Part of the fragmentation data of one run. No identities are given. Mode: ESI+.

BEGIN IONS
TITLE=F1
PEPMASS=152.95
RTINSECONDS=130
116.93 100
134.94 66
152.95 18
110.01 17
124.97 16
136.11 15
142.99 14
133.98 14
135.11 14
136.94 14
94.07 10
135.95 10
134.32 4
110.06 3
118.93 3
END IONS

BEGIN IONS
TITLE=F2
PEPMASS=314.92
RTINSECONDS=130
296.92 100
276.91 75
294.92 70
258.89 67
278.90 65
181.95 56
289.91 50
242.98 50
273.89 49
171.04 48
110.08 47
260.91 47
270.93 46
285.39 46
271.93 46
187.94 45
140.92 43
288.91 42
178.06 42
258.40 42
134.94 41
224.85 41
END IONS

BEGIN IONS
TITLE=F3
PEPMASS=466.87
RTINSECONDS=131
352.87 100
370.89 73
334.86 54
388.90 42
331.80 34
385.85 32
387.54 30
313.83 29
391.83 28
350.90 27
414.86 27
334.91 27
403.67 27
292.90 26
330.91 26
438.83 26
359.33 26
348.80 25
327.88 25
343.84 25
359.87 25
316.85 24
END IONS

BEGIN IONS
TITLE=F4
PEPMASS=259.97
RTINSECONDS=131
236.95 100
133.98 62
218.94 54
124.97 45
115.97 43
200.93 40
106.96 40
198.92 36
164.97 32
252.95 31
172.91 28
134.98 28
254.96 26
97.96 25
194.91 25
247.92 24
134.95 24
142.99 23
234.95 23
203.92 22
185.92 22
226.93 22
END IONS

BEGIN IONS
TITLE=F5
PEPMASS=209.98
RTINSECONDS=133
124.98 100
115.97 100
133.98 91
106.96 75
97.96 64
142.99 61
176.98 49
194.91 35
122.95 30
168.97 30
116.93 27
143.99 26
137.00 26
154.96 26
136.95 25
138.97 23
170.97 23
124.96 23
187.93 23
209.95 22
134.49 21
138.13 21
END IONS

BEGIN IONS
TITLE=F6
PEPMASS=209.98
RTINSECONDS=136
133.98 100
106.96 78
124.97 67
115.97 64
158.97 58
97.96 53
116.93 39
88.95 32
168.92 30
194.91 26
172.97 24
176.98 22
185.46 20
134.98 20
180.92 20
136.48 20
138.97 19
179.91 19
139.96 18
110.97 18
143.48 18
166.44 18
END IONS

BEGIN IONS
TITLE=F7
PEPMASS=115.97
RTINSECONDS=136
115.97 100
97.99 72
111.98 72
END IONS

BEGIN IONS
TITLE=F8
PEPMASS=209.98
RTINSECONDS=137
133.98 100
106.96 71
176.98 66
115.97 61
142.99 54
97.96 45
140.96 44
158.97 41
122.95 34
152.96 31
116.93 29
124.97 28
143.49 25
157.97 24
121.94 24
183.95 23
156.97 23
136.95 21
127.94 20
132.90 19
137.97 19
125.99 18
END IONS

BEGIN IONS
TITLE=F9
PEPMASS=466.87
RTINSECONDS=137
370.89 100
350.87 91
368.89 76
332.87 66
388.89 66
292.91 64
352.88 64
253.42 51
357.33 44
397.86 44
283.91 41
392.84 41
173.09 41
202.59 39
316.36 39
372.33 39
354.38 39
235.87 38
274.89 38
298.90 38
337.88 37
338.88 37
END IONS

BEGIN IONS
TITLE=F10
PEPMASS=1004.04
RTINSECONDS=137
944.00 100
945.01 53
470.20 30
455.81 25
778.70 20
745.31 20
741.85 18
944.18 18
944.07 17
943.83 13
683.67 13
947.63 11
968.73 11
946.02 11
922.69 8
943.75 8
944.81 8
946.85 5
943.10 5
951.34 4
204.80 3
292.46 3
END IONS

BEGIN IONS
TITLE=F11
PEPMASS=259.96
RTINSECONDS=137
236.95 100
191.94 40
198.92 38
133.98 35
220.94 34
239.93 29
134.48 28
134.98 28
162.93 28
220.41 27
200.92 27
194.91 27
212.92 26
232.88 26
144.99 25
183.94 25
124.97 24
213.94 24
155.94 24
196.96 24
234.94 24
218.94 24
END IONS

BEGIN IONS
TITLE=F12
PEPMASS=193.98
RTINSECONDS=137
152.96 100
136.98 64
117.00 63
116.93 54
118.92 52
88.96 52
135.07 49
134.94 48
156.97 47
152.93 43
140.96 40
150.96 40
154.96 40
158.97 39
154.94 37
165.01 37
120.95 36
107.05 35
136.95 34
186.94 29
130.93 28
138.98 28
END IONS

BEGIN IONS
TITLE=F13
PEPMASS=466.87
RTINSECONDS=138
352.87 100
371.88 88
370.88 87
298.82 49
334.86 46
316.85 42
359.48 39
244.14 36
347.85 36
359.86 36
294.96 35
350.88 35
263.39 35
316.03 35
397.84 35
270.43 34
389.89 34
321.90 34
332.40 34
414.85 34
446.87 34
285.87 33
END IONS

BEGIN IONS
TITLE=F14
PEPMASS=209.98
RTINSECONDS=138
133.98 100
142.98 77
124.97 71
122.95 57
176.98 46
106.96 44
158.97 39
163.96 37
97.96 33
140.96 33
88.95 27
115.97 26
134.94 25
172.97 21
116.93 20
125.00 20
134.98 18
120.95 18
154.96 18
134.48 17
97.41 16
143.48 16
END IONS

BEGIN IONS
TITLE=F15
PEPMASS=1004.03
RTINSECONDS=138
944.00 100
946.02 16
871.08 13
258.99 12
945.85 12
945.01 11
943.14 11
385.22 10
855.45 8
834.60 8
956.21 8
944.96 7
107.96 7
944.13 5
948.08 5
461.04 4
947.61 4
END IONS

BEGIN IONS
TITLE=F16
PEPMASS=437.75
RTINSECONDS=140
401.23 100
392.86 89
351.89 69
361.88 67
359.31 66
318.88 65
321.38 65
390.86 64
155.08 61
262.92 58
329.40 58
353.55 58
338.88 57
415.85 57
437.73 56
195.11 55
292.40 54
313.36 53
288.89 52
308.20 51
339.43 51
374.85 51
END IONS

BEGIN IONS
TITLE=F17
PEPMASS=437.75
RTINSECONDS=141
92.08 100
374.86 95
127.09 69
317.51 57
341.00 57
332.87 52
402.86 52
396.52 50
189.09 50
262.87 49
355.87 49
367.89 47
300.40 45
312.34 45
381.84 45
252.88 43
369.87 43
302.11 42
312.17 41
330.46 40
292.86 39
336.89 39
END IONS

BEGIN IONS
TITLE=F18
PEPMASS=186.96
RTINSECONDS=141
140.96 100
135.98 97
116.97 89
97.99 83
122.95 82
98.96 77
125.54 71
176.98 71
152.95 68
106.55 65
158.97 65
170.96 59
107.05 57
115.97 57
118.94 53
150.13 52
106.96 51
141.48 50
133.98 49
124.97 48
138.97 47
97.96 47
END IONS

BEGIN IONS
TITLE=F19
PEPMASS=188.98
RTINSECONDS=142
116.93 100
168.92 91
134.10 68
110.97 66
118.94 61
122.95 61
168.97 59
109.96 57
141.95 57
145.09 57
177.91 56
149.12 49
152.95 48
188.93 47
172.96 43
134.94 42
157.44 42
186.93 42
118.70 40
165.00 40
176.98 38
166.94 36
END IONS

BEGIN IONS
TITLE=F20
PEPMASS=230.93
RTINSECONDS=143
194.91 100
158.93 97
200.95 93
182.93 87
156.97 73
191.95 58
187.92 55
124.98 53
136.94 52
151.94 52
134.96 51
201.44 51
176.93 50
164.93 50
167.92 49
212.92 47
132.93 47
135.04 47
157.93 45
97.99 43
179.91 43
208.43 43
END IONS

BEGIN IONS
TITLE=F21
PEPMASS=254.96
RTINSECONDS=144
234.95 100
236.95 74
218.94 70
198.92 65
200.93 54
216.93 44
180.91 36
229.92 32
155.93 30
221.96 30
239.93 30
212.93 29
147.41 29
194.92 29
205.90 28
231.93 28
183.91 28
241.93 28
210.99 28
235.95 27
185.93 27
185.91 26
END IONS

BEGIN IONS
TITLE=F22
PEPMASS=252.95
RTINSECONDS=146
236.95 100
200.93 96
198.92 88
218.93 68
230.93 59
234.95 53
216.93 45
252.95 43
185.88 40
198.96 39
207.90 39
116.00 38
102.97 37
136.94 37
230.41 37
120.95 36
195.40 35
97.99 34
164.93 34
178.93 34
185.90 34
222.92 34
END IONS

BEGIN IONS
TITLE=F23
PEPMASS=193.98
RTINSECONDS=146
152.96 100
176.98 87
134.94 71
116.93 67
106.97 48
172.96 47
154.00 46
100.94 45
168.94 44
122.95 43
174.99 43
188.97 41
145.95 40
146.97 39
140.96 37
116.02 35
158.97 33
174.97 31
166.93 30
183.92 30
138.96 28
123.43 21
END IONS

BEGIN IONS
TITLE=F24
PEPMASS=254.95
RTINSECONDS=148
234.95 100
236.95 89
254.96 84
201.93 80
235.95 80
200.92 79
252.96 75
217.93 68
198.92 63
199.92 59
213.42 57
95.09 53
216.93 52
222.93 51
120.91 49
143.10 49
239.94 48
90.04 46
191.94 46
194.90 46
161.00 44
240.93 44
END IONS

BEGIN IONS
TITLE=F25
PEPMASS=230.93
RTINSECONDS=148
191.94 100
158.92 59
144.00 51
199.42 44
199.93 44
116.94 43
200.94 43
177.90 41
190.42 41
192.04 41
165.93 40
181.41 40
170.97 39
97.99 39
98.97 39
119.09 39
194.44 39
128.99 38
151.93 38
230.93 38
201.44 37
206.98 37
END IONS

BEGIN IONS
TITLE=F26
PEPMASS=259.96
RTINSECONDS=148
124.97 100
236.95 93
106.97 55
133.98 53
115.97 49
146.95 48
200.93 47
248.94 42
216.93 40
218.95 36
132.99 35
234.95 35
247.42 30
125.47 29
142.99 28
229.94 27
221.94 26
120.98 26
134.48 26
138.96 26
181.40 26
182.94 26
END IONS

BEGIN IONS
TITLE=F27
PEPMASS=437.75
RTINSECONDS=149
127.09 100
155.08 93
380.23 91
156.08 72
252.13 55
302.67 51
437.72 46
347.89 43
345.87 43
397.83 43
361.89 41
326.36 40
354.87 40
390.53 39
360.73 39
390.86 39
215.12 38
323.82 38
398.36 38
304.86 37
384.20 37
333.89 36
END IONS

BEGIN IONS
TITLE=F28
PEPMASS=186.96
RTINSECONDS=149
176.98 100
133.98 91
128.94 80
158.97 76
134.48 75
137.95 70
117.47 60
125.98 54
135.98 51
115.97 50
141.93 49
143.98 49
97.99 47
105.93 46
118.94 44
116.97 43
97.96 42
176.83 42
99.97 41
124.97 40
173.96 40
135.49 39
END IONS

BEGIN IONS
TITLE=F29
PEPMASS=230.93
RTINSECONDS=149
200.95 100
212.93 93
194.91 70
178.92 65
158.94 59
169.92 48
186.94 47
124.98 47
156.98 44
102.97 42
186.41 41
147.41 40
165.93 39
146.96 38
180.93 37
133.92 36
125.95 36
140.96 36
173.93 35
177.97 34
226.42 34
137.94 33
END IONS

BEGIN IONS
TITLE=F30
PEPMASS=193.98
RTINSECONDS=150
134.94 100
176.98 84
163.99 41
172.96 35
101.95 34
146.97 34
140.96 34
174.99 33
154.98 31
156.94 30
115.94 30
150.91 29
126.05 28
156.96 26
169.94 26
110.00 23
116.93 23
136.94 23
152.95 19
176.38 19
158.97 18
136.90 13
END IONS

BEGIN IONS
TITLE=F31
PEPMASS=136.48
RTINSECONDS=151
134.94 100
115.97 77
106.96 68
116.93 62
133.98 60
124.97 57
134.98 52
125.47 32
125.97 32
98.46 31
116.47 30
118.93 29
134.48 29
115.51 29
111.96 28
121.09 26
122.09 24
136.12 24
88.95 23
116.97 20
133.06 19
117.93 17
END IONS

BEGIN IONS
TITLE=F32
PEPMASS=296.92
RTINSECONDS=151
278.91 100
212.92 88
136.06 83
234.94 81
214.94 54
230.92 54
231.46 53
201.92 50
159.09 48
133.98 48
186.40 48
269.92 48
152.96 47
214.92 47
281.43 47
242.90 46
216.91 45
260.90 44
172.00 43
203.92 43
222.94 43
236.89 43
END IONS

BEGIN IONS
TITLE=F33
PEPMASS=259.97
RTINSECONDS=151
124.97 100
198.92 59
254.96 54
236.94 50
124.02 48
218.94 48
200.92 47
115.97 47
172.97 45
98.46 39
185.90 38
142.98 37
177.97 36
199.42 36
218.43 36
230.93 36
165.03 35
201.92 35
212.92 34
142.99 34
207.38 34
125.47 32
END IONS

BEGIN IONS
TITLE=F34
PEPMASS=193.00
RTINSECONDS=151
176.99 100
182.93 65
174.97 61
158.97 56
135.00 55
140.96 55
155.92 55
134.94 53
152.95 51
146.98 50
131.09 50
172.97 50
137.93 48
190.00 46
105.95 43
104.96 42
106.06 42
116.93 41
117.93 38
170.97 37
174.94 35
144.98 32
END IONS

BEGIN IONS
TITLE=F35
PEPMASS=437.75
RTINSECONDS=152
155.08 100
127.09 49
380.23 21
312.18 15
360.71 15
372.23 12
186.12 11
262.92 11
321.88 11
323.17 11
397.17 11
283.18 10
244.13 10
359.02 10
361.23 10
392.18 10
129.10 10
409.22 9
369.64 9
401.89 9
356.83 9
298.90 9
END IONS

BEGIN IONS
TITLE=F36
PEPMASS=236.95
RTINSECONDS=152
200.93 100
218.94 73
216.93 55
236.95 54
178.92 45
182.91 37
191.94 34
193.91 32
182.94 32
144.91 31
216.95 29
131.00 28
178.98 28
117.43 27
166.96 27
152.96 26
158.93 26
162.93 26
234.93 25
170.96 24
187.92 24
155.93 24
END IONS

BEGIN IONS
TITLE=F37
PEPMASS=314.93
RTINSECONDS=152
314.93 100
294.92 95
263.90 93
227.89 88
258.90 88
312.93 84
230.94 77
263.41 70
152.43 66
246.89 65
291.89 65
278.91 65
291.41 64
215.93 63
252.43 63
251.93 62
186.91 61
271.91 60
272.43 60
231.38 59
223.43 58
293.39 58
END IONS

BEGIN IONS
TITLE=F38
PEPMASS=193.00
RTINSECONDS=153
116.94 100
170.96 66
178.45 65
133.96 62
124.97 52
136.94 46
134.94 42
171.46 42
160.91 42
164.10 41
125.94 40
135.94 40
158.96 40
152.95 38
180.92 36
138.96 33
117.07 32
154.99 31
130.98 30
140.96 26
135.03 23
132.90 18
END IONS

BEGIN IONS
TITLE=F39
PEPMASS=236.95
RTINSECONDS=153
236.95 100
219.94 52
200.93 43
234.95 30
183.00 28
170.93 27
171.10 27
155.99 27
222.95 26
178.00 26
168.93 25
160.48 24
164.93 23
182.94 23
195.00 23
193.95 22
204.93 22
160.91 21
159.99 21
185.93 21
217.46 21
228.96 20
END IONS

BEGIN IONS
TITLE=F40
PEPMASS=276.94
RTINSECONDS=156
134.94 100
116.93 65
234.95 52
152.95 49
175.04 38
259.96 38
245.91 35
238.92 34
186.97 34
112.09 33
216.89 33
99.99 32
101.95 31
152.84 30
272.92 30
170.97 29
176.90 29
198.93 29
201.89 29
233.90 29
213.92 29
231.93 29
END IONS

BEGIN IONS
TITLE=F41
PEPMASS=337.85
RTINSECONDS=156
276.89 100
296.91 99
294.91 80
260.92 76
290.90 75
254.88 70
235.13 65
305.88 62
273.91 61
159.07 61
299.92 61
314.91 59
248.59 57
252.91 57
332.69 57
127.09 57
216.93 57
334.16 57
332.18 55
304.39 54
198.95 53
300.40 53
END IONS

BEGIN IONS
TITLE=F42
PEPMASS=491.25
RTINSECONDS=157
288.65 100
297.17 79
248.64 69
337.67 52
345.69 50
412.20 47
468.28 47
337.18 45
258.11 44
380.16 39
197.10 38
274.66 38
283.16 35
289.16 34
409.73 33
297.66 31
323.19 30
127.09 28
310.63 28
214.13 27
354.20 27
338.18 26
END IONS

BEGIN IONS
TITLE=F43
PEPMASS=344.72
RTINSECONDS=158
129.10 100
141.10 93
288.90 76
127.05 56
320.39 53
278.07 48
291.54 46
221.14 45
185.09 44
306.91 44
260.91 43
249.95 42
330.93 42
307.19 41
304.90 41
329.69 41
249.64 40
202.13 39
287.63 39
310.18 38
323.40 38
97.04 37
END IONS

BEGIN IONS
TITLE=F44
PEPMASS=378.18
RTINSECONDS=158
312.91 100
205.11 63
112.08 61
197.10 55
305.95 47
265.60 46
336.88 44
335.11 44
302.64 43
66.62 42
311.89 42
355.23 42
204.59 41
238.14 41
308.12 41
312.54 41
357.49 40
359.88 40
257.12 40
225.15 39
300.91 39
156.12 38
END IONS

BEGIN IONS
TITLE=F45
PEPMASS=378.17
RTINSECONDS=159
147.11 100
294.91 86
226.13 84
363.91 75
273.59 73
347.81 72
326.49 67
310.41 66
177.59 63
336.87 60
343.39 59
357.51 59
280.92 59
290.89 59
313.11 58
359.87 58
317.21 57
371.23 57
158.10 56
259.48 56
342.91 56
136.06 55
END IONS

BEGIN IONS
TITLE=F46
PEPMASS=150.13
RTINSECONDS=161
135.10 100
150.13 68
134.10 38
136.11 33
120.08 29
106.06 22
107.48 20
119.07 17
121.08 16
134.94 16
103.05 15
148.12 15
133.97 13
107.05 13
108.08 11
54.01 11
136.06 10
135.13 7
116.93 7
94.07 5
136.47 4
132.07 3
END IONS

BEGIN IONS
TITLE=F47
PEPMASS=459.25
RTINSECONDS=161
244.13 100
201.12 67
312.18 58
127.09 47
360.71 46
404.77 45
195.11 42
225.10 38
134.05 35
409.24 34
411.40 34
429.71 34
304.18 33
242.59 33
312.68 32
329.89 32
291.85 31
352.86 31
202.13 31
368.67 31
389.75 31
330.93 31
END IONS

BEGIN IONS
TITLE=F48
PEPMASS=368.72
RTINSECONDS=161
225.11 100
129.10 98
186.13 97
278.16 91
195.09 90
314.22 78
130.05 77
112.05 76
282.65 75
307.90 74
272.16 73
267.81 71
299.90 71
315.87 70
309.50 68
161.09 66
314.62 66
315.13 66
320.39 65
331.56 65
335.49 65
227.88 64
END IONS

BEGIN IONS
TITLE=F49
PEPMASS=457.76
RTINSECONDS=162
360.71 100
409.23 52
127.09 38
195.11 28
244.13 28
167.12 27
126.05 26
312.18 24
457.76 24
196.11 16
409.73 15
227.10 14
380.23 12
384.73 12
361.21 11
312.68 10
336.18 10
263.66 10
147.08 10
98.06 10
343.19 9
110.07 9
END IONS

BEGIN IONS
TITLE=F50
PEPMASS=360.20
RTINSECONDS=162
126.06 100
213.09 97
185.09 83
129.10 77
244.17 76
262.91 75
315.21 74
261.94 68
271.93 67
338.92 66
307.89 64
228.08 61
262.13 60
348.16 60
351.69 60
162.61 58
169.03 58
226.12 58
269.39 58
321.38 57
267.89 56
311.41 56
END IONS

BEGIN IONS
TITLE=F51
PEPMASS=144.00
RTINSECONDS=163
124.98 100
97.96 62
138.96 58
134.94 51
116.93 50
104.01 50
115.97 47
126.73 19
104.75 10
END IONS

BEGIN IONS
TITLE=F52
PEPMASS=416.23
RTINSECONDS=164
126.09 100
244.13 78
155.08 77
129.10 75
127.09 69
216.10 66
245.11 63
365.16 61
228.14 59
356.05 58
360.17 53
310.15 52
412.20 52
115.09 52
315.65 52
344.99 52
411.66 52
358.57 51
397.24 50
258.19 48
369.26 48
383.24 48
END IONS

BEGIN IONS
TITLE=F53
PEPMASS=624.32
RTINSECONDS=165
622.04 100
157.10 40
624.31 23
185.09 21
624.66 19
482.44 18
576.71 18
493.09 16
586.29 16
563.88 16
505.24 15
568.63 15
557.72 14
582.77 14
127.09 14
424.73 14
470.66 14
568.78 14
152.06 13
517.22 13
530.36 13
198.13 13
END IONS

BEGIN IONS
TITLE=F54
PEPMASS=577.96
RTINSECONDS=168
127.09 100
155.08 65
244.13 45
576.30 37
558.82 34
172.11 31
252.13 29
484.78 28
173.09 28
515.39 28
382.15 27
497.35 27
454.89 26
488.27 26
424.51 26
225.24 25
446.12 25
556.29 25
504.75 25
417.72 24
398.41 23
486.23 23
END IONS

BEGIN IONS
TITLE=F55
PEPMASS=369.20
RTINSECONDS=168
129.10 100
136.07 77
165.05 71
147.04 61
279.43 60
208.12 54
290.90 48
324.94 45
272.89 45
304.16 44
270.87 43
239.95 43
354.89 43
287.04 42
293.06 42
120.08 41
195.09 41
277.10 41
293.41 41
345.08 41
201.13 40
324.91 40
END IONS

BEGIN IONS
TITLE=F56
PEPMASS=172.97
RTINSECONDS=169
133.98 100
138.95 90
156.96 89
132.01 75
134.94 74
116.93 52
152.96 50
165.03 40
172.97 38
125.48 37
124.98 36
116.47 36
131.98 35
97.96 34
134.48 34
136.95 33
88.95 32
144.00 32
98.97 31
90.90 30
108.96 30
153.95 30
END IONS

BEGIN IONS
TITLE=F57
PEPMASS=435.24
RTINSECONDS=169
203.10 100
244.17 43
256.13 31
140.07 29
358.22 29
173.09 27
231.10 26
376.70 22
222.06 21
353.54 21
396.24 21
284.68 21
365.72 21
357.86 20
205.09 20
311.77 19
199.07 19
266.15 19
354.89 19
244.12 18
404.20 18
397.18 18
END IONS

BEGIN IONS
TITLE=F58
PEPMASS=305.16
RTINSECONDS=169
305.17 100
227.89 72
255.90 72
110.08 71
231.13 69
251.93 69
252.94 63
172.07 60
214.88 57
263.41 57
244.09 54
237.88 53
115.09 52
129.10 52
252.43 52
259.64 52
271.41 52
192.94 52
242.09 52
245.92 52
262.40 52
275.91 52
END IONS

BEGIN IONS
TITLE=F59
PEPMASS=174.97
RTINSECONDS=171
174.97 100
138.95 81
156.96 58
116.94 53
158.97 45
139.29 33
134.48 31
161.96 29
122.95 29
97.96 27
142.99 27
157.97 27
136.95 26
140.96 26
91.93 25
121.94 24
137.95 24
163.96 23
135.10 23
124.97 22
106.96 21
90.91 20
END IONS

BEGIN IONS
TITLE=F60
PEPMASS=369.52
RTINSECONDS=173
215.14 100
127.09 75
293.41 55
129.10 53
155.11 51
333.60 51
270.90 49
345.90 49
228.13 48
292.07 48
203.63 46
296.80 46
184.52 45
267.62 45
330.38 45
363.16 45
210.09 44
234.62 44
254.59 44
251.90 43
355.67 42
365.90 42
END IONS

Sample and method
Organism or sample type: Homo sapiens
MS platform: maXis
Preparation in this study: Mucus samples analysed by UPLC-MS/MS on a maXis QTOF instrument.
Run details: material: lung mucus (sputum)
Project: CF sinusitis samples
